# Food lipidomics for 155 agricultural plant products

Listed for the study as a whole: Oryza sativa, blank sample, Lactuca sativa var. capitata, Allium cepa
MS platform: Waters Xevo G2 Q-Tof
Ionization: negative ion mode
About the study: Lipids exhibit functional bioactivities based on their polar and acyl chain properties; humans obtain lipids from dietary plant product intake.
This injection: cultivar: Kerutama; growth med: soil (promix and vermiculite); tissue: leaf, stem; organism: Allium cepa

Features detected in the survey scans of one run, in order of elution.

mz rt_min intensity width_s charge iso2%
696.4644 4.65 3.3e2 7 - -
825.5550 4.65 2.7e2 10 - -
843.5931 4.65 1.9e2 3 - -
1006.6354 4.66 6.0e2 5 - -
818.5647 4.66 5.8e2 4 - -
882.5519 4.66 5.8e2 11 - -
827.5473 4.66 3.5e2 4 - -
781.6021 4.66 1.9e2 3 - -
598.5116 4.68 7.3e2 5 - -
1005.6324 4.68 5.8e2 10 - -
821.5540 4.68 5.8e2 5 1 -
715.5144 4.68 5.6e2 9 - -
898.5785 4.68 4.1e2 8 - -
945.5622 4.68 4.0e2 7 - -
669.4462 4.68 3.6e2 10 - -
124.0495 4.68 3.5e2 3 - -
811.6159 4.68 2.5e2 8 - -
137.0086 4.69 4.9e2 4 - -
973.5312 4.69 3.4e2 4 - -
812.6229 4.69 2.9e2 4 - -
123.0546 4.69 2.8e2 6 - -
956.5305 4.70 5.5e2 5 - -
941.4790 4.72 8.3e2 7 1 79
1003.4829 4.72 5.8e2 5 1 -
989.5221 4.72 5.1e2 6 - -
814.5572 4.72 3.0e2 4 - -
874.5316 4.73 7.4e2 6 - -
991.5198 4.73 6.6e2 5 - -
965.5213 4.73 5.5e2 5 1 98
1001.5269 4.73 3.8e2 4 - -
599.5061 4.73 2.0e2 6 - -
970.5214 4.74 3.9e2 5 1 -
876.5096 4.74 3.5e2 6 - -
829.5916 4.76 6.9e2 7 - -
872.5736 4.76 6.3e2 6 1 -
847.5801 4.76 4.7e2 4 - -
819.5254 4.76 3.4e2 8 - -
153.8704 4.76 2.7e2 3 - -
820.5548 4.77 7.1e2 8 - -
322.7183 4.77 3.3e2 5 - -
